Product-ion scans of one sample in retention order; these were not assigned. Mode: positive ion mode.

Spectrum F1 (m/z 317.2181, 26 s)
84.081,23
105.034,37
129.102,7
149.060,100
150.063,10

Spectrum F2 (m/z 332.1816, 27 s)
86.097,16
105.034,24
130.050,5
148.061,18
149.059,100
150.063,8
157.133,6
219.097,10

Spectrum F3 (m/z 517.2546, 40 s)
86.098,7
132.102,69
133.105,5
157.133,18
185.130,3
203.139,100
204.144,11

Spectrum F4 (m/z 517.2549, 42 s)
86.096,7
132.102,76
133.106,6
141.090,5
149.057,4
157.133,17
163.058,4
185.126,4
203.139,100
204.141,13
268.137,4
337.105,6
338.103,5

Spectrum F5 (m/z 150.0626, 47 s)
65.042,3
77.040,19
95.050,28
105.036,100
106.042,9
110.058,4
150.062,4

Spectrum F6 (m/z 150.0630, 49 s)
77.040,23
95.050,36
96.052,4
105.037,100
106.038,10

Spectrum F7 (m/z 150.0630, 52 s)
77.038,20
95.050,36
96.053,4
105.036,100
106.038,8

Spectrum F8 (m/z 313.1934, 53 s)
86.097,4
105.034,41
110.072,24
149.060,100
150.063,6
253.167,6

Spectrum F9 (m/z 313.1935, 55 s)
105.034,36
110.071,19
149.060,100
150.062,6
223.154,4
253.167,5

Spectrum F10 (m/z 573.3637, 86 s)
84.081,28
86.099,16
129.103,53
185.127,18
197.165,45
199.180,12
214.192,11
219.099,31
227.175,12
261.110,34
327.274,11
332.183,14
337.105,98
355.273,28
365.136,73
366.145,17
398.317,12
573.363,100

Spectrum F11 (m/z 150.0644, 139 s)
77.041,21
95.051,28
105.036,100
106.038,8

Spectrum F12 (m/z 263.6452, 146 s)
86.097,9
93.046,7
95.060,7
110.072,100
115.054,8
117.059,16
130.065,28
132.083,72
142.067,19
144.083,19
156.078,84
159.094,61
170.062,58
171.065,10
181.111,6
192.080,7
209.106,9
227.117,13

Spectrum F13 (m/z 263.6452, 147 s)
83.061,6
86.097,9
110.072,100
111.075,9
115.055,17
117.059,13
130.068,20
132.082,62
136.086,7
142.066,18
144.081,17
156.078,86
159.093,55
166.063,6
170.061,45
171.065,9
181.110,6
227.116,10

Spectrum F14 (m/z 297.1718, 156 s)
84.083,25
86.099,7
103.056,17
105.036,7
110.072,4
120.082,100
121.085,10
129.104,51
130.106,5
153.101,4
184.110,5
197.015,7
209.094,9
215.026,6
226.120,10
228.133,6
271.099,5
289.111,6

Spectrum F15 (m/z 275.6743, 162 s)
80.051,4
92.052,31
107.052,5
108.045,65
110.063,7
119.054,4
122.073,5
123.081,5
124.088,100
125.071,8
136.078,11
137.060,4
156.013,56
156.079,4
186.036,16
204.046,61
213.116,15
253.169,8

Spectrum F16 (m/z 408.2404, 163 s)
84.083,26
86.099,21
120.083,13
129.104,47
157.063,11
164.108,10
196.137,15
209.097,14
212.131,13
216.103,10
226.122,14
230.142,23
323.201,33
324.205,12
347.170,10
365.149,11
391.198,100
392.202,14

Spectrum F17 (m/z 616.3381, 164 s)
86.099,28
101.072,20
132.103,25
228.138,47
230.117,18
243.111,28
245.163,17
258.112,27
301.077,21
337.108,100
338.110,22
339.172,17
356.198,40
371.198,30
372.155,16
389.210,20
409.186,17
540.013,35

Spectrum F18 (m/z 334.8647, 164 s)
84.083,8
86.097,5
105.036,39
106.038,3
110.073,9
129.103,9
149.061,100
150.066,19
155.120,3
180.079,6
199.110,6

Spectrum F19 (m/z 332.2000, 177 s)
84.083,4
86.099,5
105.035,25
106.038,3
120.081,9
129.104,3
149.061,100
150.065,11
173.131,11
287.149,4

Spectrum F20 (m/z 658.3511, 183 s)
120.082,7
169.099,5
183.115,6
214.122,11
245.116,100
246.119,11
282.186,8
283.144,36
297.160,16
301.155,19
315.170,7
351.206,8
368.236,11
369.228,5
386.246,15
396.230,18
414.239,20
532.294,8

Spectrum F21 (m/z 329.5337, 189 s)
70.068,7
84.083,18
86.098,11
105.035,29
129.104,23
139.090,3
149.062,100
150.064,6
152.145,4
153.057,3
155.120,5
173.131,5
182.132,5
185.084,7
199.112,6
206.160,5
209.095,4
315.171,4

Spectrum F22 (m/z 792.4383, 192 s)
120.083,5
132.104,2
201.126,8
217.122,2
219.139,5
229.124,5
229.156,3
287.151,3
288.157,2
400.229,2
416.191,2
447.253,2
452.296,5
475.168,3
532.299,3
679.347,4
680.360,2
792.438,100

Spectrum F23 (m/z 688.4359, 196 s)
86.099,6
129.106,7
130.068,5
147.116,12
201.126,38
229.122,30
249.115,5
260.201,26
298.144,25
299.147,5
316.156,39
317.159,7
373.286,8
411.231,22
412.234,6
429.243,12
460.322,17
688.437,100

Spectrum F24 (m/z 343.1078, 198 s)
86.099,12
105.035,33
129.103,7
130.088,4
140.049,13
147.115,5
153.058,7
156.103,8
163.077,27
171.069,4
173.131,9
181.052,100
182.057,10
185.166,4
198.153,6
201.126,14
244.158,7
341.196,4

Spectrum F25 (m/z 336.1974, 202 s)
86.099,77
87.102,4
120.083,73
121.086,6
143.120,100
144.123,8
149.062,4
166.089,22
171.116,3

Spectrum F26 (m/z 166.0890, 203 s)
77.041,17
79.055,11
84.962,7
91.057,7
95.052,35
100.993,4
103.056,6
105.037,100
106.039,6
119.004,5
120.083,12
123.046,6
137.017,5
149.057,4

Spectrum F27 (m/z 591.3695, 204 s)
89.062,84
120.085,13
129.105,10
133.088,100
166.089,16
169.099,14
177.115,37
181.052,36
183.150,19
211.146,9
219.107,17
227.168,9
265.156,13
267.161,21
268.169,23
275.093,19
351.182,11
433.251,20

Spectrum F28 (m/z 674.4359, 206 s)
84.083,5
129.104,20
141.105,15
166.089,8
169.100,76
170.103,6
171.116,8
240.175,7
265.159,32
266.161,5
268.170,69
269.173,11
433.252,100
434.255,24
481.360,9
509.352,7
546.341,6
674.436,72

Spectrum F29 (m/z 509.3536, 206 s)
120.083,4
129.104,4
169.100,9
181.052,7
219.104,3
267.161,100
268.166,13

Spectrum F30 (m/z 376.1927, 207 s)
72.083,7
84.047,7
84.082,3
103.056,5
120.083,100
121.086,9
129.105,11
131.053,4
138.093,4
141.103,3
149.062,11
166.089,28
169.100,4
183.116,35
198.152,5
200.144,4
260.152,4

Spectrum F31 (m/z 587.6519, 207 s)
86.099,35
102.057,19
120.083,32
129.105,100
166.089,31
185.168,33
231.066,33
240.137,60
245.080,19
247.099,19
270.190,18
294.186,31
348.710,19
360.111,23
369.269,32
431.150,25
470.318,27
536.318,19

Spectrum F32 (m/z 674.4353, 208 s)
86.098,21
120.083,25
129.105,38
141.105,15
163.079,18
166.088,21
169.100,80
171.115,11
265.159,34
268.169,66
269.171,11
337.109,21
365.142,53
433.252,100
434.257,17
509.353,12
671.359,30
674.437,59

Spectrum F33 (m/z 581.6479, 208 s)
84.083,9
86.099,14
120.083,13
129.104,38
166.089,13
185.168,13
240.138,19
265.145,13
267.161,100
268.165,20
270.193,8
294.185,18
337.110,26
413.134,10
423.229,8
442.324,9
470.317,14
578.235,9

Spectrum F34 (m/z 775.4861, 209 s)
129.104,10
141.104,6
169.100,37
230.154,26
265.158,20
268.170,43
270.186,9
325.225,6
343.240,24
381.254,6
433.253,100
434.257,31
497.315,5
511.331,6
546.337,11
610.403,19
611.408,5
775.488,78

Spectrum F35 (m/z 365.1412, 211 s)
86.098,5
105.035,10
120.081,8
129.104,6
136.051,6
148.051,22
149.061,8
163.080,5
218.131,91
219.134,7
236.143,100
245.074,17
251.130,6
263.087,9
309.170,5
349.202,12
350.209,6
365.145,40

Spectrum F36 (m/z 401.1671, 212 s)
107.052,4
167.073,12
211.097,47
212.098,7
217.090,11
229.095,9
245.073,8
247.103,11
249.097,10
263.084,12
272.155,100
273.158,7
315.093,8
330.115,4
337.162,5
355.174,6
383.166,14
399.200,5

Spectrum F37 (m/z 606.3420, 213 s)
86.099,35
102.057,7
132.104,13
181.053,24
226.158,7
227.063,12
245.074,43
245.189,11
263.084,96
264.088,11
265.146,10
281.095,8
303.091,11
365.143,8
399.159,9
415.172,100
416.176,30
417.175,8

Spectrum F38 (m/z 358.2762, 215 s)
86.098,100
87.102,4
105.035,12
132.103,6
163.078,14
198.152,5
199.184,44
200.187,5
227.181,6
244.158,6
245.190,14

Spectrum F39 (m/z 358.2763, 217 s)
86.099,100
87.102,6
105.036,18
132.104,3
163.078,20
199.185,35
205.053,4
227.178,6
245.191,12

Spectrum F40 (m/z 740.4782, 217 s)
87.046,6
89.062,48
133.088,100
134.092,8
175.096,6
177.115,52
181.054,10
221.143,14
267.163,5
337.112,6
381.190,5
393.204,5
425.184,6
429.158,10
431.186,8
501.222,9
723.451,16
740.480,20

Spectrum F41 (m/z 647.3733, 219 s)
86.099,44
173.131,48
175.074,13
183.116,11
201.127,63
203.069,38
245.190,16
288.161,11
298.144,13
316.156,51
332.224,14
385.179,100
386.182,20
403.190,59
404.194,12
488.281,10
498.266,30
516.276,15

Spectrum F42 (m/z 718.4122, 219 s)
86.099,20
173.131,21
201.127,51
256.097,48
274.107,100
298.146,12
316.155,17
343.131,18
359.199,45
361.143,13
387.195,32
438.206,14
456.217,53
457.220,15
474.228,47
569.305,28
587.313,21
718.410,19

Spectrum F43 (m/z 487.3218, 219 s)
86.099,59
87.102,4
102.058,9
132.104,7
197.132,11
215.142,100
216.146,15
243.138,90
244.140,12
245.191,31
246.193,4
356.225,7

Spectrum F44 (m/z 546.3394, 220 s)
70.068,8
86.099,8
141.105,30
143.120,11
166.089,8
169.100,100
170.103,9
171.115,10
183.153,17
211.148,36
265.159,21
268.171,48
282.186,42
353.261,12
381.257,14
433.253,32
434.256,10
546.340,23

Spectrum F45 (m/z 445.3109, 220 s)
86.099,61
87.102,3
132.104,5
155.120,4
173.132,100
174.135,9
183.116,15
201.128,42
202.130,3
233.082,59
233.119,4
234.085,9
245.191,23
296.203,7
332.225,4

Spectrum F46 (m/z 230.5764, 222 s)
77.041,8
95.051,11
105.036,100
106.039,11
117.003,3
149.063,52
150.066,8
160.994,15
163.031,6
179.005,32
181.042,4
197.016,56
198.018,5
215.027,84
216.030,7

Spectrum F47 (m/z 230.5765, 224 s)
77.041,10
95.052,11
105.036,100
106.040,9
149.063,50
150.066,9
160.995,12
163.031,5
179.006,27
197.016,49
198.020,4
215.027,67
216.031,5

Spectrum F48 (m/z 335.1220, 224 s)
105.036,90
106.039,7
145.020,9
149.063,20
160.995,9
163.031,22
179.005,22
181.042,15
197.016,39
207.058,15
215.027,60
225.069,10
230.075,100
231.077,4
249.049,7
267.060,35
285.070,52
286.074,6

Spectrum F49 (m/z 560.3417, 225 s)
86.099,11
156.105,4
173.132,41
174.135,4
183.116,3
201.127,100
202.130,10
229.123,33
230.126,4
245.191,10
298.146,38
299.149,6
316.157,24
317.160,4
332.225,5
411.233,7

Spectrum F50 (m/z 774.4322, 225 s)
115.089,1
120.083,4
243.139,1
262.160,1
287.156,6
288.158,1
358.184,1
400.228,2
416.202,1
497.260,1
514.290,2
515.292,1
615.338,1
626.307,1
643.334,1
661.346,6
662.349,2
774.433,100

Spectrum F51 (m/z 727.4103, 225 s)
86.099,100
102.057,22
129.105,62
132.105,19
215.143,41
243.139,29
245.191,66
246.194,12
399.159,31
484.253,16
551.329,19
569.341,20
597.263,12
605.319,31
605.818,27
641.292,12
661.864,11
727.409,15

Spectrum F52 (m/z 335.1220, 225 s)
105.036,92
106.039,7
145.020,8
149.063,21
160.995,10
163.031,23
179.005,23
181.042,17
197.016,44
207.059,14
215.027,69
216.030,5
225.069,11
230.075,100
249.049,7
267.060,37
285.071,55
286.074,7

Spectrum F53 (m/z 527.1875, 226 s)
153.058,10
181.053,100
182.056,10
185.084,23
199.064,5
325.099,6

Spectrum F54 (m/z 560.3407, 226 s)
86.099,13
132.104,3
156.105,4
173.132,43
174.135,4
183.116,4
201.127,100
202.130,10
229.123,32
230.126,4
245.191,9
298.146,36
299.149,5
316.157,21
317.159,4
332.225,4
411.232,6

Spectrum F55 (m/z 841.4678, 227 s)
86.099,86
129.105,30
201.127,54
229.122,92
243.139,34
245.191,100
358.168,89
471.255,41
598.309,62
598.811,43
654.853,28
719.376,89
719.877,69
720.379,33
775.919,42
776.420,36
797.459,30
841.469,85

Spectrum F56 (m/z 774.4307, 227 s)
86.098,1
120.082,4
201.128,1
229.124,1
243.140,2
287.155,6
288.160,2
358.179,1
400.230,2
416.203,1
497.259,1
514.288,2
515.292,1
615.339,1
626.305,1
661.344,7
662.343,2
774.432,100

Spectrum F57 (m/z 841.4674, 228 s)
86.099,96
129.105,35
201.127,59
215.143,31
229.122,99
243.139,38
245.191,99
358.168,100
471.255,46
598.309,58
598.812,36
719.376,76
719.876,64
720.379,28
775.919,34
776.421,30
797.458,30
841.468,72

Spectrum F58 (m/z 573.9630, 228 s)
72.083,4
86.100,7
102.056,4
181.053,5
201.128,4
233.081,7
267.057,8
269.052,7
285.069,15
287.065,25
288.070,6
337.113,5
365.143,100
365.200,6
366.147,19
367.148,4
381.052,9
572.329,4

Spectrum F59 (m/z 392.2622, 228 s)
84.083,7
86.098,100
105.036,12
120.084,67
124.089,6
129.105,8
141.104,12
149.063,10
166.090,19
169.100,21
199.184,51
214.196,6
215.024,6
249.116,6
267.060,7
268.167,11
279.174,16
285.070,8

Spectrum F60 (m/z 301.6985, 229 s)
70.068,5
81.048,6
86.099,10
95.062,6
105.034,14
130.068,48
131.069,6
142.126,6
147.094,13
157.080,9
159.083,8
174.106,100
175.115,13
242.168,9
245.157,14
271.181,7
287.192,26
288.208,15

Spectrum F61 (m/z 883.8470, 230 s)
136.079,56
169.137,58
183.153,58
197.132,50
199.185,61
205.123,84
211.148,47
227.180,60
230.118,52
280.172,85
426.244,49
448.240,51
540.809,52
572.344,100
572.845,67
589.336,66
729.422,66
862.499,77

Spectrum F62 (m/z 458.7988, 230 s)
73.031,9
80.056,8
86.100,7
89.062,50
102.071,10
120.083,7
124.084,8
133.089,51
134.092,6
144.080,7
149.063,8
177.115,25
233.083,61
234.084,6
249.155,12
251.167,100
252.173,11
285.070,8

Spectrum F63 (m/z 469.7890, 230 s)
86.100,12
87.047,16
89.063,61
105.034,12
131.089,17
133.089,100
144.079,23
149.063,14
177.117,46
197.016,14
233.081,38
261.114,42
261.149,12
263.132,18
285.066,16
447.245,27
467.269,60
468.281,16

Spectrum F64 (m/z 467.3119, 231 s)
89.062,62
102.070,20
105.035,30
120.082,26
124.083,18
133.088,100
144.082,19
149.064,33
177.114,32
197.016,24
201.129,19
207.064,19
233.080,40
251.084,29
261.115,27
267.057,28
285.068,37
465.257,70

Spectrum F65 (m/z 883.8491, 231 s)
136.079,60
169.137,68
183.153,64
197.133,58
199.185,68
205.123,86
227.180,64
280.172,92
282.187,59
298.183,60
365.214,59
448.241,62
540.809,60
572.344,100
572.845,67
589.336,72
729.422,83
862.500,93

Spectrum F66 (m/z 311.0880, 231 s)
92.052,18
108.047,33
127.053,3
154.065,10
155.072,8
156.015,42
156.080,100
157.083,6
173.062,7
218.027,8
230.085,5
245.108,12
311.088,21

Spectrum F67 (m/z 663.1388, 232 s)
70.068,38
86.099,69
101.073,33
110.074,30
136.077,41
169.138,26
183.152,47
197.133,26
199.184,100
205.124,46
211.150,29
227.181,49
280.172,47
311.089,34
351.185,61
351.221,47
379.183,28
448.242,36

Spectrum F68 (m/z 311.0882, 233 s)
92.052,24
108.047,39
110.063,4
127.053,4
141.056,4
154.065,11
155.072,9
156.015,39
156.080,100
157.083,7
173.062,8
218.028,8
230.085,4
245.109,11
311.088,16

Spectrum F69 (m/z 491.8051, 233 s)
86.097,12
89.062,65
105.036,14
120.083,14
133.089,100
144.081,18
177.116,52
179.005,14
197.017,18
215.028,25
221.143,14
233.082,25
251.086,18
267.059,21
281.146,12
281.178,14
285.072,71
303.040,24

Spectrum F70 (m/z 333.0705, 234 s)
105.036,34
106.040,4
149.063,100
150.066,12
197.017,5
215.028,7
230.074,4

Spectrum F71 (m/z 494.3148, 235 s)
73.031,23
80.058,23
87.047,17
89.063,84
102.070,47
120.084,16
124.084,31
133.089,100
177.116,31
179.004,14
197.015,14
215.029,29
233.086,20
267.060,41
283.157,16
285.071,64
303.040,17
491.272,26

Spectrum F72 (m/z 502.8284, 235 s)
80.057,15
89.063,81
102.070,26
120.082,11
124.085,15
133.089,100
144.081,10
155.102,11
166.094,15
177.117,35
215.027,13
233.084,15
267.062,16
277.113,16
285.071,30
295.058,19
313.067,23
501.275,11

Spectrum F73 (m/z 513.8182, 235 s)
89.062,76
102.071,10
109.104,12
133.090,100
135.121,18
137.099,13
144.081,29
155.104,11
166.094,18
177.116,56
193.164,14
211.174,19
221.142,12
233.086,18
251.088,11
277.107,11
305.145,10
491.275,11

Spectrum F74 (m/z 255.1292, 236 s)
95.051,3
95.088,6
105.037,76
106.042,4
109.104,3
119.089,4
121.032,13
137.098,3
149.064,100
150.068,9
151.078,3
155.111,8
179.075,4
197.018,5
215.029,3
222.161,5

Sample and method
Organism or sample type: Homo sapiens
Mass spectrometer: maXis
Preparation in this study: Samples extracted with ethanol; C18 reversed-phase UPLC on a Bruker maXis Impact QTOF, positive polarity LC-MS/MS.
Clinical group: healthy late preterm infant
Method: C18 RP-UPLC maXis Impact positive mode
Material: oral cavity swab
Keywords: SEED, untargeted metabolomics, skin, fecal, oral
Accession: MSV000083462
